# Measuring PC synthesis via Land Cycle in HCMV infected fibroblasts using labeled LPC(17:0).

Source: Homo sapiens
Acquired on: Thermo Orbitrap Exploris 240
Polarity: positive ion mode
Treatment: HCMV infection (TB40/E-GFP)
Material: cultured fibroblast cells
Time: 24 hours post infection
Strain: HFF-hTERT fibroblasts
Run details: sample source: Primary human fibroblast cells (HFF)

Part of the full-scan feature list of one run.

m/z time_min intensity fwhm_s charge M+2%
928.591 6.74 8.3e5 6 1 -
1062.690 6.74 6.4e5 4 1 -
825.548 6.74 3.1e5 5 - -
618.512 6.74 2.6e5 3 - -
638.656 6.74 2.2e5 6 - -
820.509 6.74 2.2e5 4 - -
466.259 6.74 1.7e5 6 - -
617.542 6.74 1.3e5 3 - -
736.572 6.75 6.9e5 14 - -
721.585 6.75 4.3e5 8 1 -
553.390 6.75 3.8e5 5 1 -
798.528 6.75 3.1e5 10 - -
721.461 6.75 2.9e5 4 - -
931.527 6.76 7.9e5 5 1 -
898.623 6.76 3.4e5 6 - -
790.595 6.76 2.1e5 8 - -
651.536 6.76 2.0e5 5 - -
964.684 6.76 1.7e5 7 - -
999.515 6.76 1.6e5 3 - -
759.570 6.76 1.6e5 6 - -
876.641 6.78 5.5e5 5 1 -
676.491 6.78 4.3e5 7 - -
723.049 6.78 2.5e5 6 - -
925.515 6.78 2.3e5 3 - -
810.529 6.78 1.9e5 8 - -
855.516 6.78 1.9e5 4 - -
676.528 6.78 1.7e5 6 - -
828.610 6.78 1.4e5 13 - -
741.525 6.79 6.2e5 11 - -
823.531 6.79 5.6e5 11 - -
988.685 6.79 4.3e5 6 1 -
520.363 6.79 3.0e5 11 - -
797.584 6.79 2.6e5 5 - -
809.575 6.79 2.5e5 14 - -
557.453 6.79 2.4e5 7 - -
751.568 6.79 2.0e5 19 - -
572.488 6.80 6.7e5 9 1 -
721.548 6.80 5.7e5 9 - -
726.058 6.80 4.3e5 6 - -
1074.692 6.80 4.1e5 4 1 -
774.528 6.80 3.9e5 10 - -
341.269 6.80 2.8e5 11 - -
827.558 6.80 2.5e5 9 - -
538.519 6.80 2.3e5 3 - -
534.488 6.80 2.2e5 4 - -
760.584 6.80 1.4e5 7 - -
817.611 6.80 1.3e5 10 - -
793.542 6.81 8.3e5 9 1 -
1052.709 6.81 7.9e5 4 1 -
520.508 6.81 6.3e5 4 - -
787.527 6.81 5.3e5 6 1 -
832.241 6.81 2.8e5 25 - -
761.221 6.81 2.4e5 6 - -
371.101 6.81 2.2e5 8 - -
536.165 6.81 1.7e5 13 - -
568.363 6.81 1.5e5 26 - -
740.520 6.82 8.6e5 12 - -
801.692 6.82 6.5e5 4 1 -
834.585 6.82 3.9e5 13 1 -
743.586 6.82 3.4e5 6 - -
737.579 6.82 2.2e5 6 - -
664.527 6.83 6.1e5 8 1 -
873.622 6.83 4.8e5 4 - -
547.403 6.83 3.7e5 2 - -
739.510 6.83 3.6e5 9 - -
953.688 6.83 2.8e5 4 - -
897.623 6.83 2.7e5 3 - -
952.684 6.83 2.7e5 5 - -
919.529 6.83 2.7e5 6 - -
569.384 6.83 2.2e5 4 - -
775.530 6.83 1.8e5 13 - -
596.566 6.84 3.3e5 5 - -
976.685 6.84 2.2e5 3 - -
1261.814 6.85 8.6e5 6 1 39
447.347 6.85 3.1e5 18 - -
653.551 6.85 2.3e5 4 - -
889.512 6.85 2.1e5 4 - -
767.561 6.86 7.8e5 13 - -
895.528 6.86 5.0e5 6 - -
935.562 6.86 3.2e5 5 - -
764.533 6.86 2.9e5 9 - -
664.491 6.86 1.8e5 4 - -
930.607 6.87 9.6e5 6 1 -
738.507 6.87 5.9e5 7 - -
536.400 6.87 4.1e5 11 - -
1284.800 6.87 2.3e5 9 - -
806.491 6.88 2.7e5 12 - -
551.371 6.88 1.5e5 4 - -
419.262 6.88 1.4e5 9 - -
274.274 6.88 1.0e5 4 - -
504.405 6.89 1.6e5 6 - -
784.510 6.90 7.7e5 18 1 -
918.606 6.90 6.0e5 8 1 -
923.561 6.90 3.0e5 9 - -
563.428 6.90 2.2e5 6 - -
641.551 6.90 2.2e5 12 - -
786.589 6.90 2.0e5 6 - -
761.221 6.90 1.6e5 7 - -
774.562 6.90 1.5e5 4 - -
688.528 6.90 1.2e5 6 - -
